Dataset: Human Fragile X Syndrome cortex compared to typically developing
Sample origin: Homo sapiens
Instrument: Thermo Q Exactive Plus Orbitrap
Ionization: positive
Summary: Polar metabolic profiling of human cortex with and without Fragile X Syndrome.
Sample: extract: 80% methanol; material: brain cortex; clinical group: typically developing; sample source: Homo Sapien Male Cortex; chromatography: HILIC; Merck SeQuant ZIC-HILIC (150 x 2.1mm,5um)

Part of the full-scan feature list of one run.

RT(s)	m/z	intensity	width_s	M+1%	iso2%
470	332.095	4.8e5	14	-	-
470	112.112	3.4e5	91	-	-
470	317.193	2.9e5	26	-	-
470	97.029	1.6e5	13	-	-
470	256.095	1.3e5	7	-	-
470	169.097	9.7e4	32	-	-
470	690.431	9.1e4	13	-	-
472	119.086	5.6e5	36	-	-
472	251.123	4.2e5	10	-	-
472	290.134	3.1e5	16	-	-
472	164.029	2.2e5	14	-	-
472	337.079	1.8e5	13	-	-
472	354.077	1.0e5	10	-	-
473	255.145	4.5e5	27	-	-
473	194.033	1.4e5	7	-	-
473	157.049	1.4e5	16	-	-
473	223.081	1.2e5	14	-	-
474	129.139	4.3e5	99	-	-
474	112.087	3.0e5	14	-	-
476	111.069	4.1e5	14	-	-
476	125.000	2.9e5	13	-	-
476	204.226	1.8e5	26	-	-
476	84.064	9.9e4	9	-	-
477	185.110	4.0e5	9	-	-
477	361.087	3.8e5	13	-	-
477	111.055	3.4e5	13	-	-
477	225.131	2.9e5	78	-	-
477	81.045	2.3e5	13	-	-
479	156.070	5.2e5	11	-	-
479	259.107	5.0e5	16	-	-
479	138.102	4.3e5	14	-	-
479	258.092	3.0e5	14	-	-
479	91.054	2.3e5	9	-	-
480	537.193	2.8e5	10	-	-
480	258.150	2.3e5	11	-	-
480	200.041	2.2e5	14	-	-
480	258.067	2.0e5	13	-	-
482	515.212	4.4e5	11	-	-
482	200.066	2.6e5	11	-	-
482	283.110	2.4e5	11	-	-
483	367.065	3.0e5	10	-	-
484	249.155	5.6e5	17	-	-
484	87.079	5.0e5	20	-	-
489	285.128	3.8e5	13	-	-
490	92.060	2.6e5	20	-	-
492	264.143	3.6e5	17	-	-
493	525.284	3.8e5	6	-	-
494	72.056	3.5e5	20	-	-
499	361.164	5.4e5	7	-	-
499	664.115	4.2e5	26	-	-
499	666.130	4.0e5	21	-	-
500	315.114	6.2e5	11	-	-
500	152.032	4.9e5	17	-	-
504	261.144	6.5e5	14	-	-
504	186.106	4.2e5	14	-	-
506	173.092	4.0e5	17	-	-
506	110.027	2.3e5	13	-	-
506	182.165	1.3e5	11	-	-
507	244.165	4.9e5	17	-	-
507	129.139	4.6e5	73	-	-
507	112.112	3.7e5	21	-	-
507	185.032	3.2e5	16	-	-
507	85.042	2.4e5	16	-	-
507	367.149	1.8e5	16	-	-
507	156.066	1.6e5	6	-	-
509	147.095	6.0e5	11	-	-
509	130.065	4.8e5	16	-	-
509	147.061	3.9e5	11	-	-
509	112.040	3.6e5	18	-	-
509	130.035	3.6e5	10	-	-
509	130.034	3.2e5	23	-	-
509	522.120	1.8e5	6	-	-
509	294.060	1.7e5	13	-	-
509	170.093	9.7e4	13	-	-
510	130.057	6.4e5	14	-	-
510	229.129	2.5e5	13	-	-
510	130.001	2.1e5	14	-	-
510	278.124	2.0e5	20	-	-
510	169.986	1.8e5	18	-	-
511	119.086	5.0e5	10	-	-
511	84.048	4.3e5	14	-	-
511	104.107	3.4e5	16	-	-
511	141.139	2.6e5	44	-	-
511	301.187	1.4e5	10	-	-
511	298.956	9.5e4	20	-	-
513	664.807	2.9e5	13	-	-
513	130.062	2.8e5	21	-	-
513	130.064	2.3e5	7	-	-
513	201.123	1.9e5	13	-	-
514	288.119	2.2e5	24	-	-
516	235.129	2.0e5	17	-	-
517	162.112	3.0e5	16	-	-
517	163.054	2.6e5	89	-	-
517	167.154	1.8e5	13	-	-
517	210.087	1.8e5	16	-	-
517	212.053	1.7e5	18	-	-
517	144.982	1.7e5	13	-	-
517	233.059	1.0e5	16	-	-
518	384.114	6.0e5	21	-	-
518	172.116	1.1e5	17	-	-
